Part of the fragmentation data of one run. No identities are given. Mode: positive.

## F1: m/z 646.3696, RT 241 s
strong (>30%): 628.299 630.294 629.305
medium (5-30%): 244.133 631.296 276.159 596.265 280.108 188.074 117.069 628.371 119.093 238.060 578.256 492.214 561.287 520.664 610.842 604.500 140.158 502.193 553.273

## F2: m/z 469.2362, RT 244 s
strong (>30%): 389.266
medium (5-30%): 390.270 387.246 267.137 361.227 159.079 391.276 371.256
weak (<5%): 363.161 318.132 219.115 205.126 157.103 156.092 274.178 293.102 451.720 120.068 344.231 427.157 109.108 205.154

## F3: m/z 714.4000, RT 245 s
strong (>30%): 711.302 712.296 710.298 281.115 265.119 678.354
medium (5-30%): 355.184 634.320 293.144 374.156 320.179 220.936 315.200 333.180 376.272 496.325 251.155 305.915 603.757 344.161 669.411 676.473

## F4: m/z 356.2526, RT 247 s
strong (>30%): 301.128 326.074 133.075 251.925 162.974 190.121 181.019 328.060 217.087 278.195 280.144 349.854 204.143 264.127 244.978 121.099 267.068 288.924 347.677 354.180 174.050 175.028

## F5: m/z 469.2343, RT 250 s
strong (>30%): 389.266 390.267
medium (5-30%): 387.249 388.255 357.201 391.284 389.344 127.949 359.221 117.072 361.226 361.150 155.127 235.098 345.246 130.082 308.115 407.213 305.950 389.156 408.197 419.699

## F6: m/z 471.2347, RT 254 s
strong (>30%): 389.264
medium (5-30%): 390.270 469.190 343.228 469.289 420.306 349.084 389.304 317.156 330.165 412.163 301.190 391.274 209.048 234.866 344.109 106.072 157.090 206.181 247.231 394.738 163.008

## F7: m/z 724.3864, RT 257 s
strong (>30%): 708.335 265.073 682.289 524.220 300.159 652.201 571.269 690.357 116.071 110.100 671.324 548.268 206.067 618.302 667.745 269.059 256.124 509.215 680.287 263.203 638.248 648.297

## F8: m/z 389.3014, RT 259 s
strong (>30%): 387.250 362.145 341.126 352.660 342.117 280.091 149.021 369.314 121.102 371.146 163.144 380.655 191.104 293.109 205.163 180.141 324.195 249.924
medium (5-30%): 387.172 299.105 303.195 179.106

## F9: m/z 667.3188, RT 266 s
strong (>30%): 654.316 622.290 638.282
medium (5-30%): 230.154 586.317 650.262 639.285 292.110 640.286 423.164 310.116 266.129 295.168 556.345 244.135 257.090 364.168 199.113 297.228 547.296 568.814 184.123

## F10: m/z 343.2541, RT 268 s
strong (>30%): 267.209 129.129 298.318 256.144 97.102 163.950 320.904 324.127 195.092 307.111 265.135 267.115 118.879 135.117 269.952 251.178 271.123 333.119 160.133 189.127 253.118 264.944

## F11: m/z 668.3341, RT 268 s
strong (>30%): 654.313 622.287 230.152 292.110
medium (5-30%): 116.070 345.226 310.116 198.108 266.130 228.141 343.227 425.179 231.152 655.316 640.277 244.135 256.135 174.090 267.177 236.085 586.313 218.074

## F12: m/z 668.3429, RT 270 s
strong (>30%): 654.314 622.284
medium (5-30%): 655.310 345.240 174.091 292.112 267.133 650.260 200.071 230.153 242.106 345.214 310.116 236.088 638.280 641.328 542.319 228.136 205.060 199.134 479.224 170.075

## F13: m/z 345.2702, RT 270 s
strong (>30%): 343.224
medium (5-30%): 316.220 186.137 281.709 321.225 181.090 265.174 288.239 314.125 161.135 210.187 275.145 97.004 225.091 327.057 255.205 207.926 255.110 303.991 269.184 105.069 193.096

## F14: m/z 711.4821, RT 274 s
strong (>30%): 666.272 301.212 636.335 669.261 236.741 534.244 420.064 140.956 146.096 494.197 649.290 389.288 243.142 595.235 704.178 606.217 199.107 290.107 389.198 554.244 562.726 707.397

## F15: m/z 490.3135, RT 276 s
strong (>30%): 364.203 237.220 134.027 459.016 411.897 425.209 362.688 398.059 182.023 256.236 307.202 366.216 436.213 252.106 446.404 232.931 328.919 383.152 414.126 442.197 136.973 288.926

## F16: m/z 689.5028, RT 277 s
strong (>30%): 321.216
medium (5-30%): 561.403 562.400 100.112 448.314 322.218 449.330 194.119 166.124 563.403 323.217 564.423
weak (<5%): 109.877 369.237 114.052 526.124 639.293 561.491 148.076 238.273 569.060 152.072

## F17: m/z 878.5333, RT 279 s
strong (>30%): 861.452 862.441 860.451 863.454 167.108
medium (5-30%): 699.397 810.402 233.156 182.117 193.091 226.143 876.621 125.096 829.407 134.099 398.155 516.214 317.196 591.348 658.510 290.092 371.166

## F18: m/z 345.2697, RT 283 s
strong (>30%): 343.226 328.224 291.138 321.225 258.909 332.093 229.170 282.134 301.147 101.117 194.118 228.944 320.185 142.083 231.098 331.082 227.171 254.075 289.088 241.191 308.267 324.156

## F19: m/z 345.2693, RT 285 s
strong (>30%): 343.221 228.089
medium (5-30%): 73.947 300.059 268.127 333.929 147.119 99.988 312.012 181.234 281.181 331.067 185.012 235.089 275.194 320.081 328.213 312.079 326.913 122.092 289.276 143.083

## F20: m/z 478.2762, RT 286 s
strong (>30%): 437.302 351.129 213.104 173.091 201.130 444.854 136.066 360.753 403.289 405.169 339.395 352.148 473.179 250.154 166.077 184.101 372.070 172.095 216.066 308.909 329.992 388.989

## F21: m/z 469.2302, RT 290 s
strong (>30%): 389.266
medium (5-30%): 390.269 387.246 262.926 391.270 355.085 370.410 141.069
weak (<5%): 149.095 341.123 178.087 388.246 389.321 237.077 328.699 359.173 109.065 199.230 233.147 391.233 466.240 381.137

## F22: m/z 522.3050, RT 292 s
strong (>30%): 519.700 237.138 468.189 404.973 492.230 439.095 440.162 442.198 480.466 282.912 405.193 452.906 429.314 437.669 480.186 426.223 480.252 482.303 471.743 465.691 495.178 286.161

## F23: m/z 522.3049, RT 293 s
strong (>30%): 395.115 442.478 201.130 368.242 450.251 508.031 336.122 282.156 519.199 405.209 460.817 421.160 515.625 346.114 441.169 498.501 513.301 520.186 338.204 386.074 274.208 338.893

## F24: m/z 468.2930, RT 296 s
strong (>30%): 389.266
medium (5-30%): 390.272 455.068 387.252 177.130 105.071 121.063 375.043 414.227 450.280 343.219 394.652 466.696 444.216 359.218 388.090 388.310 167.104 341.028 357.150 465.226 333.893

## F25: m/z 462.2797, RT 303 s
strong (>30%): 343.223 344.227 425.149
medium (5-30%): 458.172 341.203 423.147 342.838 334.206 343.181 328.887 345.240 309.102 396.322 299.205 352.895 127.111 210.141 343.012 428.753 368.150 379.042 396.160

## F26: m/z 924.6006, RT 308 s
strong (>30%): 922.009
medium (5-30%): 923.014 922.491 872.212 837.465 488.885 789.992
weak (<5%): 534.252 790.971 886.456 915.271 431.282 651.298 453.944 657.962 199.146 223.140 518.127 808.350 307.229 494.807 520.303

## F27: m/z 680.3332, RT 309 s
strong (>30%): 662.261 632.235 631.235 664.254 630.232 663.260 292.111
medium (5-30%): 236.079 463.200 665.255 218.056 310.116 594.257 650.252 228.136 666.261 634.230 135.056 303.107 142.078 285.144 295.103

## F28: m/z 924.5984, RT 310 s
strong (>30%): 922.006
medium (5-30%): 923.015 789.986
weak (<5%): 852.904 100.117 525.166 545.955 677.961 227.951 719.315 861.333 201.037 790.994 792.004 911.644 676.733 684.108 197.115 448.083 453.952 727.385 734.071

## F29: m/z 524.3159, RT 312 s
strong (>30%): 426.231 522.258 427.230 298.196 428.234 99.039 368.234 381.210
medium (5-30%): 300.191 396.229 207.108 521.168 399.664 485.198 450.136 205.020 485.687 516.822 99.052 299.203 497.838 335.214

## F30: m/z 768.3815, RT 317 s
strong (>30%): 733.562 138.052 750.292 612.237 407.187 676.915 712.253 633.806 475.182 361.849 618.778 651.268 662.517 674.281 750.421 339.154 732.337 323.219 520.263 657.824 668.209 208.173

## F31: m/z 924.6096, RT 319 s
strong (>30%): 922.008
medium (5-30%): 923.014 565.951 922.163 789.990 122.925 922.242 280.136 797.990 677.986 897.908 844.192 442.203 229.930 154.999 212.099 543.966 481.243 506.293
weak (<5%): 173.076 749.380 365.841

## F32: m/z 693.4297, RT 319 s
strong (>30%): 546.294 547.300 431.235 432.227 177.166
medium (5-30%): 210.139 435.228 313.273 424.193 244.127 500.286 327.083 488.498 651.481 154.087 385.145 410.252 507.139 616.810 149.140 690.426 134.095

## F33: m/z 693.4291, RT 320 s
strong (>30%): 546.295 431.229 547.292 449.240
medium (5-30%): 134.095 555.255 446.202 288.923 408.185 432.235 571.246 501.282 572.256 299.145 416.176 450.239 184.135 326.134 448.206 220.174 387.240 397.239

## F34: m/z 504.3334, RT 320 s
strong (>30%): 364.199 365.202 408.751 343.223 161.133 269.828 414.252 190.109 485.267 217.063 127.939 243.044
medium (5-30%): 198.129 359.653 460.165 497.218 331.195 502.450 155.109 268.800 207.061 366.198

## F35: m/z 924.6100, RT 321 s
strong (>30%): 922.010
medium (5-30%): 923.007 921.880 349.879 568.624 167.129 398.223 421.117 438.232 504.282 312.977 347.156 502.744 814.414 886.372
weak (<5%): 675.254 585.304 726.748 119.084 525.856 648.229 654.379

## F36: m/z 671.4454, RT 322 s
strong (>30%): 134.097 220.168 263.141 217.134 410.243 510.298
medium (5-30%): 238.178 482.305 669.445 245.130 120.082 135.097 221.172 483.300 643.387 385.246 511.293 264.143 640.265 50.932 255.213 221.139

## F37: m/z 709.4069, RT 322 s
strong (>30%): 170.082 670.382 509.019 563.290 371.166 659.515 332.213 504.262 276.160 410.015 469.189 613.262 199.127 273.903 149.135 202.129 305.135 489.321 553.842 678.298 470.703 264.155

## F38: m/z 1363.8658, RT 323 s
strong (>30%): 693.363 694.363
medium (5-30%): 695.365
weak (<5%): 696.374 504.279 333.149 1195.322 693.198 450.889 1272.753 500.930 686.145 364.197 850.609 964.401 505.277 506.276 520.063 697.370 1165.808 687.037 693.566

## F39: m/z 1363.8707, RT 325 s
strong (>30%): 693.361 694.364
medium (5-30%): 695.368
weak (<5%): 696.370 672.377 693.002 697.373 509.094 693.466 375.753 432.287 574.103 582.520 691.702 1127.365 695.853 696.777 697.964 836.825 669.552 762.537 1262.630

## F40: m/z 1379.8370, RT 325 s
strong (>30%): 709.335 710.339
medium (5-30%): 711.340 712.341 693.360 694.362
weak (<5%): 713.367 466.284 380.206 1206.693 955.508 1156.695 554.221 908.875 362.182 710.007 1083.276 289.166 504.274 573.564 713.420 107.970

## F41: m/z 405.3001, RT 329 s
strong (>30%): 355.169 372.079 380.765 361.187 403.206 109.120 168.831 271.216 294.251 275.100 326.911 334.892 127.036 293.136 236.145 366.813 382.165 286.924 234.122 336.167 360.892 263.238

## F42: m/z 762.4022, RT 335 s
strong (>30%): 760.317
medium (5-30%): 718.307 742.310 605.258 609.221 147.123 584.090 750.376 367.124 518.796 545.211 724.387 269.782 744.312 595.281 599.247 307.132 642.248 714.317 754.824 445.156 604.247

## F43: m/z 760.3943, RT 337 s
strong (>30%): 716.291 645.243 718.297 224.086 605.264 646.224 269.181 564.989 626.835 452.326 118.094 173.139 229.070 266.163 116.070 707.340 463.181 560.377 692.715 717.300 746.418 545.438

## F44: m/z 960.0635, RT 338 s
strong (>30%): 958.488 943.705 946.423 849.321 313.177 380.232 254.983 421.237 469.196 728.205 845.346 865.786 295.103 343.155 902.416 956.973 758.261 336.063 339.149 350.097 617.218 841.451

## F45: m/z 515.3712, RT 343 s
strong (>30%): 389.227 296.102 470.429 482.197 512.777 471.724 259.079 422.402 328.198 442.967 490.191 475.054 420.306 423.711 164.101 270.881 287.317 452.143 502.189 317.203 339.970 296.177

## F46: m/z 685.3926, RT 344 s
strong (>30%): 593.273 667.307 594.282 621.271
medium (5-30%): 622.277 595.277 400.710 613.292 177.170 457.251 593.552 639.280 507.245 584.287 135.096 205.120 578.232 614.846 158.957 510.235 642.403 681.771

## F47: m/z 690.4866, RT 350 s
strong (>30%): 431.227 99.048 687.304 285.126 328.220 211.158 334.145 395.380 282.906 396.233 173.139 418.209 523.265 350.898 486.858 646.627 176.098 473.689 211.109 243.102 373.138 400.660

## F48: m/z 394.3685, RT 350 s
strong (>30%): 392.318 208.131 133.101 149.023 366.183 183.053 385.253 286.734 169.109 231.110 255.170 358.211 379.681
medium (5-30%): 321.149 175.116 327.100 185.137 262.224 344.686 240.120 364.281 185.029

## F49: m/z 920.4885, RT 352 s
strong (>30%): 256.150 322.188 827.323 586.250 678.005 129.053 409.184 591.223 558.720 890.473 136.097 678.990 534.899 709.294 461.109 808.000 818.328 843.992 226.949 287.169 444.149 826.797

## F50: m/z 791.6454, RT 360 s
strong (>30%): 208.129 661.481 660.468 662.484 696.271 268.176 425.167 444.249 469.390 209.146 116.070 405.149 228.953 271.894 297.212 177.112 503.068 288.918 459.220 647.280 514.467 774.931

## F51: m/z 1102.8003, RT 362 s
strong (>30%): 749.776 903.058 791.565 270.943 109.103 226.949 1028.794 562.844 649.170 1021.252 1030.390 462.253 588.831 738.691 794.367 863.276 947.358 231.174 535.272 1093.435 242.928 910.824

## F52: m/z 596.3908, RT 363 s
strong (>30%): 363.188 263.136 196.134 364.195 401.203 341.127 517.391 523.724 525.429 526.305 594.348 226.952 499.335 395.815 525.703 594.881 264.132 299.167 201.091 415.231 352.219 384.195

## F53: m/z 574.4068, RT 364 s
strong (>30%): 196.132 214.143 447.285 362.197 546.349 279.054
medium (5-30%): 186.148 174.092 552.178 132.105 142.948 287.202 455.127 533.717 543.660 183.108 86.093 200.132 215.143 371.161 216.140 396.337

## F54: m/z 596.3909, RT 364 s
strong (>30%): 363.188 383.194 263.135 364.195 196.136 401.206
medium (5-30%): 484.240 258.288 302.136 197.068 237.099 478.834 521.196 562.829 399.334 496.276 248.128 371.176 450.993 335.192 433.304 463.721

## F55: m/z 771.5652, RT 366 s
strong (>30%): 641.029 769.604 769.463 495.302 618.727 634.875 695.379 161.133 217.130 699.409 750.343 541.755 714.886 289.077 697.154 377.328 598.289 771.576 501.869 295.127 363.170 498.918

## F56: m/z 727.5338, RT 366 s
strong (>30%): 209.139 663.715 313.276 713.384 433.243 463.683 579.420 583.306 564.677 571.316 646.198 421.249 331.328 343.067 288.920 343.937 669.262 725.420 177.128 265.184 383.206 517.700

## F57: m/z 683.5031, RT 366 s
strong (>30%): 681.276 338.113 335.156
medium (5-30%): 407.114 257.158 639.231 230.110 258.046 535.222 402.238 596.338 141.021 681.428 249.086 582.518 158.960 495.749 523.337 436.213 482.218 510.189 609.678

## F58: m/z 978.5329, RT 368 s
strong (>30%): 961.427 746.772 826.260 763.322 862.345 258.151 247.161 524.846 411.211 520.230 976.553 192.103 599.755 678.270 723.055 763.359 959.456 395.171 651.413 167.002 592.192 902.365

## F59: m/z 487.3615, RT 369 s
strong (>30%): 388.248 445.171 442.194 403.221 419.185 459.733 278.204 485.736 403.669 474.691 466.185 484.071 311.100 234.097 207.035 433.662 446.178 411.240 446.279 485.794 290.205 443.199

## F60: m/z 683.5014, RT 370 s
strong (>30%): 383.206 597.327 331.173 443.186 608.005 642.023 274.918 484.723 635.530 681.457 463.757 385.208 565.218 419.224 519.319 558.854 437.191 52.071 239.067 314.281 391.198 436.189

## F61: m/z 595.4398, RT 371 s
strong (>30%): 264.142 570.816 383.193 476.805 235.134 250.111 338.722 387.253 156.079 227.162 454.747 263.134 433.173 591.864 389.170 496.291 545.120 193.084 532.226 187.100 355.154 548.185

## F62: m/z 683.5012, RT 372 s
strong (>30%): 576.714 263.167 420.855 347.179 486.206 287.200 134.104 650.684 235.097 310.774 137.098 379.214 438.183 299.151 451.186 548.960 283.115 429.133 631.484 672.826 259.205 297.056

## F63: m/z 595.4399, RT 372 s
strong (>30%): 509.267 401.211 510.272 559.838 488.543 297.684 315.195 358.206 548.899 563.096 570.823 200.103 560.321 575.272 184.103 281.139 349.310 363.189 426.853 528.291 289.170 355.177

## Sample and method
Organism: Cyanobacteria
MS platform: maXis
Preparation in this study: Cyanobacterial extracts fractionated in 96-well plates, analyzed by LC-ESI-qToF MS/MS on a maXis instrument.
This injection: method: LC-ESI-qToF MS/MS, maXis
Data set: Cyanobacteria
Accession: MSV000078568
